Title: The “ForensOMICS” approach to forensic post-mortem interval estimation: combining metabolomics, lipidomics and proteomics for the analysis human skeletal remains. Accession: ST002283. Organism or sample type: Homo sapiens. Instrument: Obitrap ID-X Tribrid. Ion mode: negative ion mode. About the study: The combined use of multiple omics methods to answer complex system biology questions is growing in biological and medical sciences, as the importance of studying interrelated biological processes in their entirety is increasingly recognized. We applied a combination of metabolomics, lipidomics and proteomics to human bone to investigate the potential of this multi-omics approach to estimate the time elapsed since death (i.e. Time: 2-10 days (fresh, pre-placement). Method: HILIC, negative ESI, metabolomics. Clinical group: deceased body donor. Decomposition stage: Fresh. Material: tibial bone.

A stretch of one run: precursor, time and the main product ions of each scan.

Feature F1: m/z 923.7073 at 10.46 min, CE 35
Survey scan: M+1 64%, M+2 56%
strong (>30%): 367.990 500.217 618.443 744.607 745.607 775.592
medium (5-30%): 113.132 192.060 214.954 218.762 278.004

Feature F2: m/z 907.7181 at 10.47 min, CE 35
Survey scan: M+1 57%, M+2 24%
strong (>30%): 107.026 157.057 160.118 169.078 229.901 259.134 281.997 372.067 429.350 457.686 510.750 547.458 732.332

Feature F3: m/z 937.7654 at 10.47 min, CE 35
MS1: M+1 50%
strong (>30%): 891.620
medium (5-30%): 759.525 875.589
weak (<5%): 819.584

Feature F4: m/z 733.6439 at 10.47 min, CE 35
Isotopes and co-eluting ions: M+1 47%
strong (>30%): 627.519 687.575
medium (5-30%): 84.008 114.009 143.151 165.074 198.090 202.782 239.780 277.162 443.297 484.810 566.092 648.631 687.436

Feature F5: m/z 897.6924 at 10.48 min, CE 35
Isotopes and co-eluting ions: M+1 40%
strong (>30%): 102.030 143.972 173.053 181.799 236.097 254.063 374.866 561.265 851.573
medium (5-30%): 129.112

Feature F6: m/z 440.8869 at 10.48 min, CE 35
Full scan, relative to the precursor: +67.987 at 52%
strong (>30%): 174.955 304.913
medium (5-30%): 146.960

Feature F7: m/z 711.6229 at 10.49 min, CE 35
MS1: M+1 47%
strong (>30%): 93.094 93.889 106.087 186.119 206.798 228.069 234.075 358.823 488.845

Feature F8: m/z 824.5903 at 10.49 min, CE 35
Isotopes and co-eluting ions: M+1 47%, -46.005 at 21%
strong (>30%): 146.960 174.955 778.536
medium (5-30%): 97.952 100.137 118.965 135.081 149.099 341.659 565.971 634.573

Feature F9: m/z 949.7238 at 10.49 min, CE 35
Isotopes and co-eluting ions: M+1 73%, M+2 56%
strong (>30%): 95.090 113.113 116.019 172.071 281.248 488.289 549.100 563.262 668.371 726.312

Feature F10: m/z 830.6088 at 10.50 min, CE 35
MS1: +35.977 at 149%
strong (>30%): 112.985 278.019 451.124 458.303 534.668 704.413
medium (5-30%): 92.098 118.021 123.933 240.744 286.837 312.786 575.344

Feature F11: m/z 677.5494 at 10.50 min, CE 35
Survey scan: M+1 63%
strong (>30%): 677.549
weak (<5%): 110.067 118.924 249.052 250.025 305.167 323.197 329.693 365.247 389.246 549.544

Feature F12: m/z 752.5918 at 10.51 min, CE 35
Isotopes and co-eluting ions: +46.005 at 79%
strong (>30%): 226.741 256.904 511.283 536.245 706.494

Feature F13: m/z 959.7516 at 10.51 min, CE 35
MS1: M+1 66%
strong (>30%): 184.864 281.247 293.211 309.714 389.851 457.553 506.756
medium (5-30%): 100.041 140.850 143.066 176.800

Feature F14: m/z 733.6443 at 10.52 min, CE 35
strong (>30%): 627.519 687.576
medium (5-30%): 106.043 140.971 157.884 476.997 574.064

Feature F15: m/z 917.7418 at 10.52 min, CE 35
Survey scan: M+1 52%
strong (>30%): 96.035 104.046 120.984 203.011 214.962 241.113 256.836 291.308 310.368 537.810 649.790 696.067 853.489 904.685

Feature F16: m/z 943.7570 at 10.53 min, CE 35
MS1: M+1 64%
strong (>30%): 126.067 128.909 168.142 310.204 387.835 440.125 542.929 577.336

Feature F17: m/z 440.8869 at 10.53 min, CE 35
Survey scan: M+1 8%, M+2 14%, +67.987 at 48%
strong (>30%): 174.955 304.913
medium (5-30%): 146.961
weak (<5%): 123.927

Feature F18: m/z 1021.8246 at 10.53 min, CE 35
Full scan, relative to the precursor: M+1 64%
strong (>30%): 154.877 216.875 245.918 317.283 372.173 406.905 528.686

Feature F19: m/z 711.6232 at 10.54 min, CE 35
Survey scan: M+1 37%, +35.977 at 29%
strong (>30%): 205.102 298.906 318.996 375.150 499.028 659.787

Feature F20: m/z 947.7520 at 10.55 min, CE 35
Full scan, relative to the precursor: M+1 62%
strong (>30%): 96.898 96.947 114.006 120.953 233.284 365.829 472.958 487.670 520.616 797.301

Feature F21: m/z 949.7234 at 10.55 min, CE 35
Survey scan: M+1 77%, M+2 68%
strong (>30%): 184.165 186.918 266.778 315.963 431.088 568.166

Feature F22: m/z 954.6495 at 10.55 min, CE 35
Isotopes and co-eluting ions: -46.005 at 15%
strong (>30%): 777.543 909.646
medium (5-30%): 170.989 195.133 250.012 274.111 373.221 557.321 573.996 819.580
weak (<5%): 106.057 141.082 274.873 541.530

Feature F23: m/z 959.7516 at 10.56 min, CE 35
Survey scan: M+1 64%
strong (>30%): 105.085 106.106 111.905 121.970 281.248 287.302 412.652 753.361 860.801 894.422

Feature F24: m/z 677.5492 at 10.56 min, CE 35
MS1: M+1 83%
strong (>30%): 677.549
medium (5-30%): 79.073 79.914 89.879 106.103 152.842 372.142 379.008 417.887

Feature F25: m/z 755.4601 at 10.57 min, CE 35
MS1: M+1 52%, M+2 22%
strong (>30%): 577.358 709.455
medium (5-30%): 136.170 162.801 166.205 172.019 232.916 283.878 289.945 410.795 410.922 435.415 619.405
weak (<5%): 109.874 115.980 125.891

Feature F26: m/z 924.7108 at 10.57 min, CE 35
strong (>30%): 296.943 747.541 819.578
medium (5-30%): 128.035 144.942 162.991 179.055 230.098 305.775 917.185

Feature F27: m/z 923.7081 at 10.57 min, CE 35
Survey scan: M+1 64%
strong (>30%): 335.095 440.114 601.812 744.606 745.609 877.705
medium (5-30%): 94.055 106.104 106.108 126.970 165.153 186.024 327.864 390.150 477.104 512.756 569.543

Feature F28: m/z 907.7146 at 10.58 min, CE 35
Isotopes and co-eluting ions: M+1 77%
strong (>30%): 112.985 144.155 195.906 219.874 362.962 556.901 563.525 896.469

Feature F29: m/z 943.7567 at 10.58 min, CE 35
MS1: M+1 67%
strong (>30%): 109.019 127.846 128.899 146.943 169.116 346.232 502.024

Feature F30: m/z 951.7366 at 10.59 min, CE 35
strong (>30%): 97.009 97.092 100.004 111.139 123.900 136.891 205.884 218.190 249.019 458.179 576.555 710.010

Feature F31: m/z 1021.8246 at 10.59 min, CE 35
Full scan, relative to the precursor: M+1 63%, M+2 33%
strong (>30%): 110.945 115.007 128.880 180.134 259.988 294.151 368.396 674.618 784.501 864.926

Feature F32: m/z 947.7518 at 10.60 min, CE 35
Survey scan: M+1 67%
strong (>30%): 116.838 121.125 166.931 410.232 704.908

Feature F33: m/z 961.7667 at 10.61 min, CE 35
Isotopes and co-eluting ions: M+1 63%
strong (>30%): 97.933 106.132 107.075 107.111 144.136 151.167 221.745 300.301 420.672 482.114 690.728

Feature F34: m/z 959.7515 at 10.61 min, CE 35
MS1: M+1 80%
strong (>30%): 111.935 136.002 169.875 254.800 280.306 292.679 656.931 884.609 897.219 943.132

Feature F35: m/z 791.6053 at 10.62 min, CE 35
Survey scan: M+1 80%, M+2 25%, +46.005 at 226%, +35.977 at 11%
strong (>30%): 655.550 745.599
medium (5-30%): 196.132 240.067 261.991 338.306 425.194 627.519 699.559 729.567
weak (<5%): 123.857

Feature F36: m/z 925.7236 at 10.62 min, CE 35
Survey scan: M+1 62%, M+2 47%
strong (>30%): 359.072 699.626 705.497 747.542 819.580
medium (5-30%): 123.876 123.881 151.861 193.069 711.048

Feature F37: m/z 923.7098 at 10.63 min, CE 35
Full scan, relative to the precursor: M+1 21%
strong (>30%): 172.998 212.098 270.907 316.826 444.726 632.662 669.737 681.588 743.609 745.606 754.895 836.181 877.705
medium (5-30%): 103.962 109.016

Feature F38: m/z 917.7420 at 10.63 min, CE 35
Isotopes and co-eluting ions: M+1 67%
strong (>30%): 93.970 104.038 104.042 106.009 109.896 122.138 138.142 138.924 153.136 428.052 459.151 499.931 543.821 645.432 710.019 902.552

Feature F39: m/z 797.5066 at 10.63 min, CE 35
strong (>30%): 619.404 751.500
medium (5-30%): 97.027 160.961 218.192 474.279 489.038 589.559 601.240 670.385 717.112 781.775

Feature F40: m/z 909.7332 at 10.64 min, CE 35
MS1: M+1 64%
strong (>30%): 101.012 104.134 132.972 201.836 278.969 349.734 377.319

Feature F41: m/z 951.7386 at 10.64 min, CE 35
strong (>30%): 95.084 112.861 119.030 144.818 148.808 183.209 205.224 272.948 382.813 421.691 462.145 751.188 920.932

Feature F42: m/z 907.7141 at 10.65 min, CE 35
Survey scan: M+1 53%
strong (>30%): 94.013 98.891 106.139 112.040 181.118 227.939 328.707 447.216 558.414 861.633

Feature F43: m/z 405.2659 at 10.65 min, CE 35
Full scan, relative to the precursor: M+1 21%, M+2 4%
strong (>30%): 332.268
medium (5-30%): 118.143 138.835 139.834 276.106 296.214 314.257 331.266 351.418

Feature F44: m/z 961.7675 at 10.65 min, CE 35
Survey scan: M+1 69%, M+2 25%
strong (>30%): 98.998 99.061 108.877 116.904 189.003 281.247 311.271 327.186 337.347 341.419 352.120

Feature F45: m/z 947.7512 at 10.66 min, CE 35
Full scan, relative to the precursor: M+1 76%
strong (>30%): 102.985 109.903 115.025 119.116 408.197 521.726 739.426 935.642

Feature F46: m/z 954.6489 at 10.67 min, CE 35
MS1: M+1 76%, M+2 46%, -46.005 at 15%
strong (>30%): 777.542 909.645
medium (5-30%): 624.725 802.573 819.582 908.648
weak (<5%): 152.034 159.063 161.994 183.968 204.037 246.266 260.107

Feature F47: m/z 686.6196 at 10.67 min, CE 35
strong (>30%): 397.685 420.025 508.324 640.417
medium (5-30%): 106.092 232.738 319.752

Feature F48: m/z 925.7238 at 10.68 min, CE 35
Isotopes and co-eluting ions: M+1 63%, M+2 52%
strong (>30%): 190.131 198.900 212.792 215.912 271.231 315.800 432.287 537.405 621.535 639.344 671.207 716.101 819.583

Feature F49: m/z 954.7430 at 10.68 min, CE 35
strong (>30%): 908.643
medium (5-30%): 776.548 801.568
weak (<5%): 908.539

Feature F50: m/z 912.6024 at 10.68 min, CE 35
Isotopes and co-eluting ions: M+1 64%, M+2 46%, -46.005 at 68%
strong (>30%): 866.597
medium (5-30%): 732.475 745.510 776.547
weak (<5%): 305.217 905.512

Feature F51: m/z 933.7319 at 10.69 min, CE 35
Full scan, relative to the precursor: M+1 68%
strong (>30%): 159.826 195.194 253.090 373.183 446.132 811.069

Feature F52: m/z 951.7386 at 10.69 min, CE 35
strong (>30%): 95.951 105.939 272.239 281.247 285.833 565.491 666.221 701.169 750.495 819.576 843.706

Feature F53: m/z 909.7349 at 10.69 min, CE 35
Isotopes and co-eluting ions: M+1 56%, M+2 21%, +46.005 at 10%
strong (>30%): 94.121 97.066 106.104 121.107 121.116 130.084 140.849 185.961 218.833 246.036 408.214 409.346 431.140 731.506 777.546

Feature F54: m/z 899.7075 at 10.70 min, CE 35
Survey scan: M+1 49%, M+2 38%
strong (>30%): 92.073 99.005 99.974 102.902 112.985 133.159 139.006 157.055 189.017 231.845 260.796 338.353 341.189 558.759 729.695

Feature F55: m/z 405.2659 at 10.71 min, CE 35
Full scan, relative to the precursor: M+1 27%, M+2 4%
strong (>30%): 332.268
medium (5-30%): 87.988 109.903 127.022 331.267 360.263

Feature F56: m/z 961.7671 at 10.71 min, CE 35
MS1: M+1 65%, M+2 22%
strong (>30%): 281.247 384.340 674.797 826.287 952.034
medium (5-30%): 102.867 110.120 131.986

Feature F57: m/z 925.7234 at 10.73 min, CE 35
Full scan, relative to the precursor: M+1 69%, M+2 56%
strong (>30%): 275.238 370.885 491.388 747.539 819.583
medium (5-30%): 103.988 107.951 107.964 112.911 143.948 155.904 223.011

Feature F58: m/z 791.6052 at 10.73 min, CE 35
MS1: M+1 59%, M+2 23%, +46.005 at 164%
strong (>30%): 655.550 745.600
medium (5-30%): 167.833 245.224 298.108 310.068 398.888 540.909 605.759 627.518 699.556 745.403
weak (<5%): 104.864

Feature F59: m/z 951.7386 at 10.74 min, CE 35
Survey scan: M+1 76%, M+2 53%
strong (>30%): 121.133 121.969 125.044 131.971 132.846 144.935 321.872 351.718 391.973 516.935 587.752 602.077

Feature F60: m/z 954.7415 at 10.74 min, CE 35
strong (>30%): 908.643
medium (5-30%): 776.547
weak (<5%): 801.571

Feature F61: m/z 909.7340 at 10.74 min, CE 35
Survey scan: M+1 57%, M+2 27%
strong (>30%): 115.000 141.038 357.680 405.219 472.443 559.554 667.654

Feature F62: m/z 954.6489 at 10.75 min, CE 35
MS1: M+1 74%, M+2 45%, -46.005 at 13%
strong (>30%): 777.544 909.646
medium (5-30%): 819.582 891.626
weak (<5%): 465.525 759.526 771.800

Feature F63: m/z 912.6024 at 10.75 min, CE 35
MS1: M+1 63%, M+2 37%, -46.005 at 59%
strong (>30%): 866.597
medium (5-30%): 759.527 776.548
weak (<5%): 830.981

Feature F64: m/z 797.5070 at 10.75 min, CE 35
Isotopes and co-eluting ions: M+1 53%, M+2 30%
strong (>30%): 619.404 751.501
medium (5-30%): 221.110 361.108 388.714 427.197 469.918 472.011 486.004 558.788 575.033 713.475 773.517

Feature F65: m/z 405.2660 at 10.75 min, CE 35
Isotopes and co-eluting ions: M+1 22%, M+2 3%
strong (>30%): 332.269
medium (5-30%): 314.258 331.266 360.261 364.171
weak (<5%): 297.254

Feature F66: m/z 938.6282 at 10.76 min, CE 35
strong (>30%): 892.622
medium (5-30%): 123.957 138.845 420.457 774.537 785.792 920.708
weak (<5%): 95.926 122.100

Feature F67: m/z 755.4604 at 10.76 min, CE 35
strong (>30%): 577.358 619.405 709.454
medium (5-30%): 108.100 158.937 335.651 394.939 436.270 504.220 623.443 656.461

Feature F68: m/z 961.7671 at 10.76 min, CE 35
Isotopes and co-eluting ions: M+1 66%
strong (>30%): 142.983 281.247 291.933 320.260 325.973 705.229 855.169
medium (5-30%): 118.846 119.000

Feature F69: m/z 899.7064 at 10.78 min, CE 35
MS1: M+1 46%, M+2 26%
strong (>30%): 111.122 162.009 234.935 251.968 259.315 286.852 371.811 456.950 538.446 669.856 690.294

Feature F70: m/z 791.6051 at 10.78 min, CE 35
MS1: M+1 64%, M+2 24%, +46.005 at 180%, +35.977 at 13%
strong (>30%): 655.550 745.599
medium (5-30%): 181.216 191.190 321.887 344.405 344.428 390.403 396.490 502.014 547.857 627.519 699.558 745.403
weak (<5%): 149.840

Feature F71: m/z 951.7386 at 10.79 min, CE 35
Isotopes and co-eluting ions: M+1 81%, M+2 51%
strong (>30%): 173.402 173.412
medium (5-30%): 106.342 128.203 128.209 139.946 181.738 483.998 513.432
weak (<5%): 103.746

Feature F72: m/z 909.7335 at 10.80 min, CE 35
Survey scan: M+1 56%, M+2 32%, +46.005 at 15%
strong (>30%): 102.983 122.133 130.030 135.169 137.832 244.198 270.721 349.067 364.705 424.987 443.914 580.340 656.227 906.831

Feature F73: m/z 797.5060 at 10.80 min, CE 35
strong (>30%): 619.404 751.501
medium (5-30%): 168.163 169.210 170.217 190.042 208.239 313.996 363.716 429.055 597.417 746.911
weak (<5%): 137.078

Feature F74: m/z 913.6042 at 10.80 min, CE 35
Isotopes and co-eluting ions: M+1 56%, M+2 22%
strong (>30%): 867.599
medium (5-30%): 160.003 163.192 171.109 173.894 179.951 197.959 215.192 248.813 261.818 274.281 573.677 777.545
weak (<5%): 114.024 124.909 177.090
